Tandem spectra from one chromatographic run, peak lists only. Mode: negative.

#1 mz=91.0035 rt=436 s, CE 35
69.949 97
79.755 100

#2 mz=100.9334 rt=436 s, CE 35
60.898 34
100.933 100

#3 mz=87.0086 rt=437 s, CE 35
79.687 36
87.009 100

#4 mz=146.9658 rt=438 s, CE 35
61.988 100
75.974 3
101.024 3
102.932 3

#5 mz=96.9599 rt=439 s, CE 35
57.939 1
78.959 38
79.957 40
96.960 100

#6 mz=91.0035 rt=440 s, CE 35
53.938 86
56.664 82
57.461 84
67.394 100
82.002 90

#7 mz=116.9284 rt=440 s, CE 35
73.029 8
99.925 100
116.928 89

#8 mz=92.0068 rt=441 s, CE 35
50.675 56
58.765 63
60.614 73
64.690 68
74.316 68
77.780 100
80.185 64

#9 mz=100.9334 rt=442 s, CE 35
53.916 23
57.034 40
83.931 42
100.933 100

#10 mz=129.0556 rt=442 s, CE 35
64.926 6
85.029 12
86.890 7
97.931 11
98.939 100
108.947 6
112.926 6
129.055 7

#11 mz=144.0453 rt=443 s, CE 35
54.943 5
99.926 7
100.077 7
100.933 70
144.045 100

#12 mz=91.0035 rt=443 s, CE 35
50.197 92
55.100 92
56.293 79
57.043 100
57.868 81
63.012 87
69.032 89

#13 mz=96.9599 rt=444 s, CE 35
54.193 2
63.701 2
78.242 1
78.959 47
79.957 41
96.960 100

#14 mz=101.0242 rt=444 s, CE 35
55.363 64
56.117 82
62.808 65
73.349 71
76.778 59
81.720 68
83.930 100
85.673 67
101.024 89

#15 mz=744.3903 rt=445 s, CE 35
92.952 39
127.051 100
140.083 49
145.062 68
222.979 32
228.135 44
304.062 36
342.215 100
359.752 37
527.326 37

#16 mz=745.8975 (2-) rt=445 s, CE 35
50.858 15
57.477 15
61.903 16
67.030 15
70.713 16
77.095 15
79.505 15
81.701 15
115.087 28
127.051 20
128.035 84
130.087 84
149.968 22
149.976 22
149.984 43
149.993 24
150.001 27
150.008 19
155.083 19
173.533 28
173.542 55
188.119 26
191.130 16
201.125 29
207.125 16
232.109 100
238.119 16
252.147 22
256.147 15
258.638 15
272.211 16
323.394 15
372.440 18
1167.015 16
1249.577 19
1270.183 15

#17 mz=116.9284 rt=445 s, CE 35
73.029 5
99.925 100
116.928 83

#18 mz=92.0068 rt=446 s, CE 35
53.091 78
55.019 100
76.669 78
78.542 90
86.015 82

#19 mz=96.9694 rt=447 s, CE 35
52.276 4
56.831 3
63.710 3
74.185 4
78.959 100
79.957 99
86.697 4
87.208 4

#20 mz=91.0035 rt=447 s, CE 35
63.784 90
67.860 86
80.460 81
81.428 89
86.784 100
86.788 82
89.057 97

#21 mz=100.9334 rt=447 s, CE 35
57.034 24
74.944 24
83.931 51
100.933 100

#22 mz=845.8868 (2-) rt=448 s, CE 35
73.040 17
96.009 26
97.040 11
98.024 4
109.017 40
110.025 4
113.072 17
115.051 100
127.051 14
128.035 8
138.056 5
145.061 31
145.098 7
153.103 6
155.119 5
173.534 6
173.543 7
180.103 6
181.098 48
199.109 5
201.071 4
224.140 18
225.088 28
237.135 4
238.120 4
255.146 9
256.146 13
277.167 6
337.843 4
339.166 22
384.205 18
402.214 38
403.219 4
467.380 5
1240.171 4
1547.303 4

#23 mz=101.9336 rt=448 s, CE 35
54.496 100
64.934 92
67.513 93
69.604 84
82.743 84
87.494 86
95.555 86

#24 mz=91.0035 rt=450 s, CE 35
50.797 73
53.233 83
60.584 78
69.908 78
83.802 100

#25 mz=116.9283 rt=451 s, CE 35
73.029 6
99.925 100
116.928 88

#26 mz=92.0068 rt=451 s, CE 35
56.499 100
76.312 72
77.373 78
77.871 91
81.922 74

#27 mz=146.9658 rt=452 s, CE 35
61.988 100
81.930 3
101.024 4
102.932 6
119.006 3

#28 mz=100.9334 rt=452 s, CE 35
57.986 24
83.931 35
100.933 100

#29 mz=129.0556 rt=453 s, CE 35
56.088 5
61.988 10
70.040 5
85.029 9
97.931 8
98.939 100
129.055 6

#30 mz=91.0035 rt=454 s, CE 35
53.246 77
57.379 72
61.592 82
63.253 72
80.838 100

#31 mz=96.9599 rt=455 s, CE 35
51.537 2
56.885 2
58.345 2
78.959 49
79.957 45
92.299 2
96.960 100

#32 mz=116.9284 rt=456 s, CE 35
73.029 7
99.925 100
116.928 87

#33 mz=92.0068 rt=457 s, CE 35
55.303 96
57.145 83
59.155 88
60.732 81
61.760 89
70.696 100

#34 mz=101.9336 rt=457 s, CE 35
50.842 92
50.966 87
51.263 98
52.969 100
59.628 91
67.598 92
94.386 97

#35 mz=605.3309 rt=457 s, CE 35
59.085 18
61.888 19
78.959 34
87.007 16
103.008 19
116.136 19
119.050 25
123.028 18
129.067 17
130.087 56
182.093 53
200.104 58
200.928 16
235.210 18
333.353 20
414.165 19
467.789 21
605.331 100

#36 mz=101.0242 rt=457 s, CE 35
71.061 64
81.943 57
83.931 89
101.024 100

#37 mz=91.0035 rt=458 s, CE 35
62.061 100
63.930 86
65.064 74
69.043 68
71.095 84

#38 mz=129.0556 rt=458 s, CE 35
61.988 7
85.029 12
95.857 5
97.931 6
98.939 100
120.033 6
125.961 6

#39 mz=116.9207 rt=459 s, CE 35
73.029 6
99.925 100

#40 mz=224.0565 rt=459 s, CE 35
111.111 38
118.066 46
135.902 42
136.076 69
152.072 55
166.055 39
175.100 38
180.067 100

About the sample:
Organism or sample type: Homo sapiens
Mass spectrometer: Thermo Fusion Tribrid Orbitrap
This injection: clinical group: ulcerative colitis; material: colon biopsy; treatment: before FMT-AID; sample source: Biopsy; chromatography: Reversed phase; ACQUITY UPLC CSH C18 (100 x 1 mm, 1.7 um); factor: Pre-FMT
Data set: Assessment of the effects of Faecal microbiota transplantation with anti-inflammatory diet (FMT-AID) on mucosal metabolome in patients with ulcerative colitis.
